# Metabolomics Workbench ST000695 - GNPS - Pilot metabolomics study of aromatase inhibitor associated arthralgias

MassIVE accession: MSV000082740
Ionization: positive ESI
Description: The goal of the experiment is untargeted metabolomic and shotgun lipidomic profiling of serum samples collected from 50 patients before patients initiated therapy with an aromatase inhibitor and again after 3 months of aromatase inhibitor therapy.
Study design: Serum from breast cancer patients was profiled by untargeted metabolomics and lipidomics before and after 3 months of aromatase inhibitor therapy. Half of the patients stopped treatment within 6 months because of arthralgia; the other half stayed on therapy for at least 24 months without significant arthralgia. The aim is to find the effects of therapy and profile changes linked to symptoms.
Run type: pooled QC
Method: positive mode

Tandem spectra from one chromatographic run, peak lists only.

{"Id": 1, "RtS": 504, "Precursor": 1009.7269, "peakList": [[184.0730,111],[815.6985,999],[1009.7271,196]]}

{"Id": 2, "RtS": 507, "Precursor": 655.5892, "peakList": [[59.0627,147],[355.2841,69],[356.2879,69],[381.2998,78],[382.3044,84],[383.3159,63],[550.4882,226],[620.5593,78],[637.6313,176],[655.5838,999]]}

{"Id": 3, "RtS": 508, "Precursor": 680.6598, "peakList": [[59.0624,129],[439.2025,19],[491.4052,11],[495.2643,91],[551.3262,97],[604.5948,22],[607.3885,125],[662.6448,64],[663.4508,422],[680.6622,999]]}

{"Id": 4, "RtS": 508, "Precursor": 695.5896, "peakList": [[59.0626,123],[580.5370,999],[632.6203,60],[650.6381,20],[654.3182,423],[695.5837,892]]}

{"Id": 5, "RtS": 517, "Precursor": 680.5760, "peakList": [[59.0628,155],[381.3018,54],[383.3137,187],[407.3139,242],[495.2624,186],[551.3249,233],[575.5026,211],[607.3893,277],[663.4517,999],[680.5828,528]]}

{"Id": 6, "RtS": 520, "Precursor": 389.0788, "peakList": [[116.9679,267],[134.9782,40],[195.0358,999],[371.0533,208]]}

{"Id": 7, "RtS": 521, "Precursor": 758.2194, "peakList": [[184.0732,123],[221.0832,30],[281.0497,129],[326.9629,20],[341.0181,58],[355.0665,65],[415.0358,71],[429.0902,80],[503.1060,130],[758.2175,999]]}

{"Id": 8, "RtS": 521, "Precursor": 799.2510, "peakList": [[59.0636,88],[184.0725,85],[217.0178,519],[411.0470,999],[462.3590,28],[587.0627,65],[605.0765,307],[781.0938,30],[782.5685,21],[799.2451,920]]}

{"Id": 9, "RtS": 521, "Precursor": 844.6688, "peakList": [[184.0720,100],[185.0756,9],[195.0349,121],[196.0405,10],[682.6649,12],[786.5984,117],[827.6563,6],[837.6771,12],[844.6708,999]]}

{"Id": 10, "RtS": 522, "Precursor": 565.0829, "peakList": [[116.9686,27],[195.0356,238],[268.9461,35],[295.0039,25],[310.9951,46],[329.0106,126],[353.0505,20],[371.0551,999],[565.0764,83]]}

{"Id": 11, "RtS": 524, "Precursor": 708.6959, "peakList": [[59.0621,101],[551.3445,72],[645.6281,51],[663.4481,142],[667.2149,118],[667.2462,40],[667.3287,220],[691.4766,48],[691.5231,80],[708.6940,999]]}

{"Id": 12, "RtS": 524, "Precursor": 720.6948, "peakList": [[59.0624,76],[184.0734,29],[369.3456,17],[579.5344,216],[626.6076,16],[644.6293,88],[660.6229,20],[703.4634,13],[720.6948,999]]}

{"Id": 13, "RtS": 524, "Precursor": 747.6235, "peakList": [[59.0642,651],[111.0886,84],[184.0692,999],[370.3575,463],[403.2270,107],[630.5813,268],[630.6221,738],[648.6201,272]]}

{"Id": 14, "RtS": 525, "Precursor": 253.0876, "peakList": [[59.0628,384],[88.9357,21],[114.9522,20],[116.9678,580],[134.9772,55],[152.9883,23],[195.0356,999],[253.0892,135]]}

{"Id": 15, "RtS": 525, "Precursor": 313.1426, "peakList": [[91.0550,626],[115.0828,75],[121.0252,57],[149.0232,999],[205.0842,490],[239.0739,81],[313.1402,630]]}

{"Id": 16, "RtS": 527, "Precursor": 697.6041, "peakList": [[59.0632,184],[264.2672,21],[311.2365,18],[369.3528,77],[370.3526,140],[582.5629,29],[618.6222,27],[636.6300,24],[680.5878,32],[697.6042,999]]}

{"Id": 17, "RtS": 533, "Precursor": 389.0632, "peakList": [[116.9683,264],[134.9772,39],[195.0356,999],[371.0533,182],[389.0650,57]]}

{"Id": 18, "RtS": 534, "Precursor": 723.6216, "peakList": [[59.0631,156],[327.0907,9],[580.3480,12],[580.3654,17],[608.5650,9],[663.5126,10],[682.3450,11],[706.5032,326],[723.6225,999]]}

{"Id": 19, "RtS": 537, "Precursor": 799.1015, "peakList": [[217.0174,593],[393.0367,26],[411.0464,999],[587.0581,45],[605.0792,361],[633.6254,22],[651.6534,31]]}

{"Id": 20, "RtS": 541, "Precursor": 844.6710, "peakList": [[116.9673,31],[184.0735,53],[195.0356,592],[632.6306,30],[786.5996,156],[844.6702,999]]}

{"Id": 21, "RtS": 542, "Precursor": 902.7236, "peakList": [[59.0619,136],[184.0729,148],[195.0354,216],[253.0892,997],[708.6896,150],[719.6282,79],[719.6574,81],[843.6174,999],[844.7340,118],[885.7087,105]]}

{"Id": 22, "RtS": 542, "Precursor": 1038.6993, "peakList": [[195.0354,646],[310.3144,113],[371.0536,676],[389.0646,999],[844.6699,391],[985.7692,157],[1021.8013,137],[1021.8320,262],[1021.8693,115],[1038.6884,151]]}

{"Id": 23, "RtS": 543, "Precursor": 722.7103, "peakList": [[59.0629,104],[278.2830,12],[369.3474,8],[479.4125,9],[646.6464,43],[659.6470,9],[664.6686,15],[704.6918,25],[705.4938,57],[722.7098,999]]}

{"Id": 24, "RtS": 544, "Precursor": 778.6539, "peakList": [[221.0476,145],[473.3318,158],[491.3366,141],[547.4755,121],[549.4895,122],[575.5049,203],[710.3738,351],[743.6240,888],[761.6239,138],[778.6562,999]]}

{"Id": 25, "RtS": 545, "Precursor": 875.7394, "peakList": [[59.0624,31],[184.0728,39],[195.0370,19],[576.4936,26],[578.5212,22],[815.6070,19],[817.6893,43],[817.7087,34],[840.7262,25],[875.7294,999]]}

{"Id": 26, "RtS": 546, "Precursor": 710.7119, "peakList": [[59.0621,113],[278.2841,25],[550.4914,17],[629.6363,17],[634.6354,19],[647.6476,131],[652.6525,19],[665.6673,23],[686.6246,22],[710.7110,999]]}

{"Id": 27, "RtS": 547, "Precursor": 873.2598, "peakList": [[59.0632,116],[184.0733,404],[195.0395,82],[237.0942,9],[575.5287,14],[786.6229,33],[814.6336,17],[815.6774,101],[815.7000,59],[873.2625,999]]}

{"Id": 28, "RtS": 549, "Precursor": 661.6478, "peakList": [[346.3357,80],[360.3515,87],[626.6107,999],[661.6455,128]]}

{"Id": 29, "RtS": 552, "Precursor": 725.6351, "peakList": [[59.0625,139],[195.0360,15],[542.4882,36],[628.4909,15],[646.6627,13],[666.4822,34],[690.6326,8],[707.6984,8],[708.5142,8],[725.6412,999]]}

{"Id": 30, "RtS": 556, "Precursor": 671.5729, "peakList": [[137.1272,36],[147.1173,60],[203.1734,44],[243.2124,92],[303.2257,143],[369.3501,999],[524.4655,71],[636.5803,39],[636.6046,71],[671.5778,905]]}

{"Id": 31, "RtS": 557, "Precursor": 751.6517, "peakList": [[59.0606,119],[59.0763,26],[195.0364,23],[710.3403,44],[710.3872,255],[751.6460,999]]}

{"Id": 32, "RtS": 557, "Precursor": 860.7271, "peakList": [[195.0339,224],[549.4835,92],[561.4479,91],[563.4635,72],[573.4875,83],[575.4973,124],[587.4642,144],[601.5170,112],[843.7034,162],[860.7205,999]]}

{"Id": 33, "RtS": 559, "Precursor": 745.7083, "peakList": [[70.0665,25],[88.0771,351],[184.0723,256],[439.3646,42],[448.3829,43],[463.3694,22],[604.5422,173],[728.5583,82],[745.7068,999]]}

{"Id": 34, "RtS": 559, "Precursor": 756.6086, "peakList": [[184.0720,25],[337.2397,143],[355.2528,35],[360.3463,10],[397.2882,22],[397.3017,7],[483.3704,16],[696.5848,270],[714.6089,15],[756.6027,999]]}

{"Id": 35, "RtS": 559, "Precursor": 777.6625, "peakList": [[59.0639,163],[184.0757,14],[195.0290,30],[504.3723,16],[578.5284,68],[641.6542,27],[696.5658,37],[717.5758,102],[741.6410,77],[777.6733,999]]}

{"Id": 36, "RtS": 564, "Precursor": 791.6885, "peakList": [[59.0626,38],[184.0732,26],[492.4108,26],[493.4179,41],[640.6280,29],[714.5462,49],[774.5767,115],[774.6449,29],[774.7435,33],[791.6849,999]]}

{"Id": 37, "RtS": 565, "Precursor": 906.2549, "peakList": [[221.0850,30],[281.0510,32],[295.1045,12],[341.0203,45],[355.0693,119],[415.0397,13],[429.0891,188],[503.1072,19],[889.2317,15],[906.2567,999]]}

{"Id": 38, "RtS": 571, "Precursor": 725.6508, "peakList": [[59.0647,72],[451.3726,35],[452.3869,47],[479.4107,30],[524.4783,66],[666.4822,102],[680.6783,36],[707.7238,37],[708.5200,31],[725.6584,999]]}

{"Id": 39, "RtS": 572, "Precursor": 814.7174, "peakList": [[517.4225,909],[519.4404,999],[521.4573,133],[543.4407,221],[545.4536,115],[571.4718,197],[573.4862,119],[597.4852,666],[599.5016,381],[797.6605,605]]}

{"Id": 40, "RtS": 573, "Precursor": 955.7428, "peakList": [[59.0629,237],[184.0712,83],[185.0774,40],[195.0341,81],[739.6749,35],[760.5775,209],[761.5863,999],[793.6235,55],[897.7645,43],[938.7256,130]]}

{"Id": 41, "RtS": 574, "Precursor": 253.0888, "peakList": [[59.0632,419],[88.9370,26],[114.9526,25],[116.9682,722],[134.9785,57],[195.0355,999],[253.0868,125]]}

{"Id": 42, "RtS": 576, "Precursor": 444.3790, "peakList": [[59.0613,453],[59.0676,290],[121.0632,222],[195.0382,225],[315.1776,393],[315.1947,215],[406.2253,243],[427.2926,999],[427.3316,250],[427.3724,482]]}

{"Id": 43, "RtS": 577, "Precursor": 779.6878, "peakList": [[59.0624,338],[221.0481,128],[467.4128,81],[474.3325,127],[491.4092,85],[492.3385,104],[519.4330,115],[744.6239,999],[744.6829,82],[762.6370,255]]}

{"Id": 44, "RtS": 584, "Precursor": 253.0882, "peakList": [[59.0633,347],[116.9681,632],[134.9791,44],[152.9899,21],[195.0365,999],[253.0906,88]]}

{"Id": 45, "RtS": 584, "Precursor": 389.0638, "peakList": [[116.9679,275],[134.9779,35],[152.9891,24],[195.0361,999],[371.0531,169],[389.0642,69]]}

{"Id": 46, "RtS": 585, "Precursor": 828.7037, "peakList": [[264.2697,30],[507.4415,51],[533.4615,30],[561.4915,28],[571.4742,34],[573.4879,106],[599.5021,39],[810.7631,211],[821.6611,32],[828.7004,999]]}

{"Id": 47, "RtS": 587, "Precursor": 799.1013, "peakList": [[217.0182,492],[411.0465,999],[587.0565,71],[605.0732,325],[799.1003,167]]}

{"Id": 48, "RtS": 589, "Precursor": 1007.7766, "peakList": [[195.0353,80],[623.5117,102],[771.6351,94],[813.6122,96],[813.6647,70],[813.6893,78],[925.7048,74],[947.6453,106],[990.8932,72],[1007.7766,999]]}

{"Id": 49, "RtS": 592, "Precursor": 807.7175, "peakList": [[59.0628,109],[184.0722,12],[493.4258,12],[495.4357,12],[519.4375,17],[521.4500,26],[547.4729,24],[549.4894,12],[575.5006,16],[807.7162,999]]}

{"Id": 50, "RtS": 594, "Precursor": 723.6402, "peakList": [[59.0631,132],[335.2148,17],[688.4702,33],[705.6898,17],[705.7275,151],[706.4914,71],[723.6393,999]]}

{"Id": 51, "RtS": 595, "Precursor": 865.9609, "peakList": [[550.4807,376],[551.4978,692],[552.5008,529],[566.4801,316],[576.5053,463],[577.5062,867],[578.5165,999],[579.5085,378],[606.5458,327],[848.7322,379]]}

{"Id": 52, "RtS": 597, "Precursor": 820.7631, "peakList": [[520.4426,411],[521.4499,739],[522.4586,999],[523.4620,970],[547.4641,544],[548.4735,544],[549.4772,624],[574.4888,429],[575.4936,636],[603.5236,477]]}

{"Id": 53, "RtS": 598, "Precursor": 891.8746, "peakList": [[576.5035,290],[577.5153,484],[578.5236,853],[579.5219,999],[580.5283,772],[603.5258,216],[604.5288,337],[606.5424,110],[856.7365,107],[874.7447,679]]}

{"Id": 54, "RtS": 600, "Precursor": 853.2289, "peakList": [[184.0745,19],[547.7689,47],[548.7730,441],[549.7758,245],[550.7806,18],[571.4678,10],[612.8853,217],[613.8920,105],[614.8894,13],[853.2314,999]]}

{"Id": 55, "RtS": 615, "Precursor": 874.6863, "peakList": [[574.4901,361],[575.4974,708],[576.5038,999],[577.5070,954],[599.5020,236],[600.5049,759],[601.5087,833],[602.5209,265],[603.5242,317],[857.7470,753]]}

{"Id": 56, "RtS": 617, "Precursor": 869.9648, "peakList": [[509.4568,381],[549.4868,999],[563.5095,451],[572.5815,292],[573.4865,252],[597.4831,398],[598.5701,568],[811.6111,301],[852.7077,246],[853.7383,247]]}

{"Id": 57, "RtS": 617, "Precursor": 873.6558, "peakList": [[573.4883,449],[574.4913,628],[575.5020,857],[576.5052,999],[577.5190,368],[578.5222,530],[599.5029,735],[600.5060,947],[602.5220,503],[856.7465,914]]}

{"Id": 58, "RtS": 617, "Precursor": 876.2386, "peakList": [[574.4916,260],[575.4995,523],[576.5027,801],[577.5109,999],[578.5149,918],[579.5208,256],[600.5062,430],[601.5103,670],[602.5143,785],[858.7490,472]]}

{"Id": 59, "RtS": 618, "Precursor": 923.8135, "peakList": [[575.5040,199],[576.5072,324],[577.5201,644],[578.5233,999],[602.5234,287],[623.5041,163],[624.5078,362],[626.5232,163],[650.5234,406],[906.7635,442]]}

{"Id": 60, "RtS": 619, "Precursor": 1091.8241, "peakList": [[195.0352,209],[237.0824,999],[899.7544,22],[929.7780,24],[1074.7158,33],[1074.9402,80]]}

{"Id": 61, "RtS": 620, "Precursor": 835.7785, "peakList": [[536.4733,527],[537.4840,443],[538.4899,719],[550.4890,307],[561.4850,488],[562.4891,999],[564.5049,513],[575.5018,335],[576.5052,779],[578.5212,544]]}

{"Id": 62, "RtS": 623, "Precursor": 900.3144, "peakList": [[577.5169,534],[578.5225,999],[579.5253,315],[599.5038,193],[600.5049,459],[601.5125,261],[602.5210,288],[626.5223,356],[882.7585,266],[883.7647,225]]}

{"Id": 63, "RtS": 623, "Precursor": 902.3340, "peakList": [[578.5222,169],[579.5250,225],[580.5286,145],[597.8631,526],[601.5124,126],[602.5198,135],[604.5311,95],[613.8889,306],[628.5292,94],[902.3231,999]]}

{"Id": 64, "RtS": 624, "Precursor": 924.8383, "peakList": [[313.2566,151],[339.2897,127],[575.5024,274],[577.5182,699],[601.5189,253],[603.5342,794],[625.5182,999],[627.5347,298],[651.5342,818],[907.7743,807]]}

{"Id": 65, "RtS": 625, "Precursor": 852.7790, "peakList": [[551.4952,93],[552.4962,139],[553.5073,104],[554.5126,68],[576.5042,48],[577.5074,157],[578.5132,207],[579.5178,172],[580.5300,74],[852.7818,999]]}

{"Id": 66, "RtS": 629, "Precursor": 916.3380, "peakList": [[610.8732,118],[611.8781,956],[612.8847,902],[613.8912,429],[614.8943,49],[916.3364,999]]}

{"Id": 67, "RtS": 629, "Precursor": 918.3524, "peakList": [[611.8940,39],[612.8849,277],[613.8890,999],[614.8973,273],[615.8967,21],[915.3950,23],[918.3480,682]]}

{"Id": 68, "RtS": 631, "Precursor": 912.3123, "peakList": [[591.5330,88],[607.8544,199],[608.8602,248],[609.8653,222],[610.8719,158],[611.8795,110],[612.8850,58],[625.5172,27],[894.8640,73],[912.3154,999]]}

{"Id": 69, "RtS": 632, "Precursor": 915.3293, "peakList": [[59.0632,13],[609.8652,36],[610.8730,393],[611.8799,420],[612.8853,246],[613.8903,92],[614.8936,13],[915.3336,999]]}

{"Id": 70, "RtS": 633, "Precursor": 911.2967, "peakList": [[606.8436,137],[607.8525,222],[608.8599,158],[609.8599,164],[610.8710,136],[611.8786,80],[612.8889,46],[829.7234,50],[905.7582,103],[911.3054,999]]}

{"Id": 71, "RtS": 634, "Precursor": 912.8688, "peakList": [[264.2670,168],[591.5303,999],[609.8649,160],[613.5173,265],[614.6227,185],[625.5192,232],[630.6155,206],[632.6322,467],[894.8597,876],[895.7716,278]]}

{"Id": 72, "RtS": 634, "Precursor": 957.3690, "peakList": [[59.0619,53],[551.4837,35],[577.5179,179],[578.5202,41],[763.6029,51],[897.6514,40],[939.8737,81],[940.8079,54],[940.8544,41],[957.3649,999]]}

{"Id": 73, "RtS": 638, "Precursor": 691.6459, "peakList": [[147.1172,28],[161.1332,32],[243.2110,21],[369.3516,838],[370.3550,999],[674.5958,22]]}

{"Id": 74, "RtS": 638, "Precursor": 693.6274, "peakList": [[147.1172,24],[162.1359,23],[244.2154,22],[260.2440,24],[369.3513,292],[370.3545,941],[371.3584,999],[372.3610,451],[676.5929,25],[693.6246,447]]}

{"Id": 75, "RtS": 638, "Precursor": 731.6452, "peakList": [[59.0631,590],[184.0724,163],[370.3565,14],[372.3541,28],[731.6550,999]]}

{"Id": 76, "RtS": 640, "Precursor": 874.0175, "peakList": [[574.5863,898],[575.5035,896],[576.5040,999],[577.5160,503],[599.5053,304],[600.5103,425],[600.6040,254],[601.5286,257],[856.7418,321],[856.8412,548]]}

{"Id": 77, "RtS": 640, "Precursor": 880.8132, "peakList": [[577.5106,22],[578.5188,79],[579.5234,180],[580.5275,231],[581.5300,146],[604.5372,33],[605.5382,108],[606.5417,150],[607.5460,105],[880.8124,999]]}

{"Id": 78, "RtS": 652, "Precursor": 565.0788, "peakList": [[116.9675,25],[195.0352,282],[268.9497,27],[310.9933,74],[329.0059,170],[353.0458,46],[371.0559,999]]}

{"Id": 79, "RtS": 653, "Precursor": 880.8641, "peakList": [[551.5018,112],[577.5178,194],[578.5219,689],[579.5275,948],[580.5376,677],[581.5410,709],[605.5485,180],[606.5529,700],[607.5580,999],[863.7988,29]]}

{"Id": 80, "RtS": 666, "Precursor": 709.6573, "peakList": [[59.0625,539],[195.0358,179],[253.0943,118],[515.3824,216],[649.4461,62],[664.4557,80],[691.7014,191],[692.4322,127],[700.9360,55],[709.6562,999]]}

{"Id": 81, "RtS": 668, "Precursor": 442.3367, "peakList": [[59.0507,101],[117.0903,127],[175.1356,182],[233.1711,125],[291.2228,45],[382.1702,69],[384.2406,49],[384.3170,77],[425.3114,999],[442.3324,819]]}

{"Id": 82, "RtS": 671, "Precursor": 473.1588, "peakList": [[59.0625,21],[116.9675,174],[134.9786,39],[195.0350,817],[201.0462,30],[237.0823,999],[279.0909,255],[473.1631,162]]}

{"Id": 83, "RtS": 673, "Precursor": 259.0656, "peakList": [[98.9766,71],[157.9749,144],[158.0118,105],[175.9852,26],[176.9812,19],[198.9461,24],[198.9993,23],[217.0194,67],[218.0204,142],[259.0655,999]]}

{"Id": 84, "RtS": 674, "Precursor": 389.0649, "peakList": [[116.9677,256],[134.9783,37],[195.0355,999],[371.0539,206],[389.0634,78]]}

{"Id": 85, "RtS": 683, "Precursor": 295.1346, "peakList": [[116.9682,454],[134.9779,50],[195.0360,846],[237.0833,999],[295.1343,45]]}

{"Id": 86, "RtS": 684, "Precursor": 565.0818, "peakList": [[116.9667,24],[195.0350,257],[268.9494,33],[310.9961,42],[329.0073,123],[371.0533,999],[565.0800,100]]}

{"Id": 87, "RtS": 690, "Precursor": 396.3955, "peakList": [[59.0622,999],[101.0605,271],[149.0230,749],[195.0405,96],[261.1494,108],[325.2246,135],[343.2292,113],[379.2141,289],[379.2471,391],[396.3940,537]]}

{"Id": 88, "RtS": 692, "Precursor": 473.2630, "peakList": [[59.0631,37],[116.9676,184],[134.9795,40],[195.0361,999],[237.0831,912],[279.0900,185],[279.2055,33],[413.1051,32],[473.2628,190]]}

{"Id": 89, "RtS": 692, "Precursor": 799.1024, "peakList": [[217.0173,503],[393.0361,35],[411.0464,999],[587.0594,58],[605.0746,278],[799.1019,177]]}

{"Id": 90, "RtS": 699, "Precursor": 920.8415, "peakList": [[367.3326,37],[369.3492,182],[535.4644,37],[621.5602,46],[623.5744,960],[647.5684,228],[647.6234,50],[835.6586,39],[903.7911,30],[920.8374,999]]}

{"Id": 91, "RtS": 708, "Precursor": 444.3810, "peakList": [[59.0628,492],[185.1178,63],[250.1766,232],[315.1796,139],[362.1890,84],[384.1092,57],[384.2223,158],[427.3018,371],[427.3712,93],[444.3785,999]]}

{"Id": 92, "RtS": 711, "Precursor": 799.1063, "peakList": [[217.0171,536],[393.0352,23],[411.0463,999],[587.0618,37],[605.0750,299],[781.7775,27],[799.1046,160]]}

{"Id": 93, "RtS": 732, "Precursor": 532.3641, "peakList": [[116.9673,94],[195.0354,999],[237.0814,77],[329.2125,82],[338.1053,59],[338.1947,84],[428.2004,156],[435.3668,67],[515.3592,86],[515.4141,173]]}

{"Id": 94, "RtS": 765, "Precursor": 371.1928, "peakList": [[59.0624,265],[116.9675,439],[134.9773,46],[195.0352,999],[268.2643,76],[268.9500,116],[310.9898,381],[329.0077,275],[353.0418,70],[371.1974,289]]}

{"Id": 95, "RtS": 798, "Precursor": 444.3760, "peakList": [[59.0626,477],[250.1801,271],[315.1792,193],[347.3115,135],[362.1896,178],[384.2083,220],[427.2283,100],[427.3052,315],[427.3769,175],[444.3764,999]]}

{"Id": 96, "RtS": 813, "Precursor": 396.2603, "peakList": [[59.0628,816],[101.0598,240],[149.0229,601],[249.0787,87],[361.2000,97],[361.2380,140],[378.1847,161],[379.2173,379],[379.2498,225],[396.2602,999]]}

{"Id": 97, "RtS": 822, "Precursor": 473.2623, "peakList": [[59.0623,44],[116.9673,187],[134.9777,30],[195.0350,887],[237.0821,999],[279.0929,225],[388.2042,37],[412.9686,47],[473.2615,263]]}

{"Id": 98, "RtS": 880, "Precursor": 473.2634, "peakList": [[59.0625,124],[116.9677,181],[134.9773,29],[195.0352,904],[237.0820,999],[279.0922,206],[388.2073,51],[412.9575,53],[473.2641,664]]}

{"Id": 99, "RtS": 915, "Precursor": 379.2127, "peakList": [[215.1785,62],[217.0169,360],[233.1905,122],[251.1998,289],[280.2264,82],[308.2221,240],[318.9680,67],[326.2325,999],[344.2430,279],[362.2538,955]]}

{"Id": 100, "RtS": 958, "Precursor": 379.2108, "peakList": [[215.1785,76],[217.0177,380],[233.1888,106],[251.1995,294],[280.2259,73],[308.2213,248],[318.9689,69],[326.2323,992],[344.2436,279],[362.2534,999]]}

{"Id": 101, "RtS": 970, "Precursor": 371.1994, "peakList": [[59.0622,215],[116.9677,471],[134.9780,42],[195.0355,999],[268.2637,74],[268.9513,106],[310.9879,402],[329.0070,288],[353.0431,79],[371.2001,332]]}

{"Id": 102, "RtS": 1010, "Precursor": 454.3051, "peakList": [[101.0600,170],[217.0161,151],[218.0206,72],[259.0655,265],[260.0665,517],[333.9790,48],[394.0995,47],[394.1513,61],[413.2635,212],[454.2999,999]]}

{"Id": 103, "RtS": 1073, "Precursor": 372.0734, "peakList": [[116.9688,221],[117.9730,81],[195.0336,416],[196.0373,339],[214.0523,41],[251.9183,44],[311.9679,82],[312.0010,49],[330.0068,68],[355.1090,999]]}
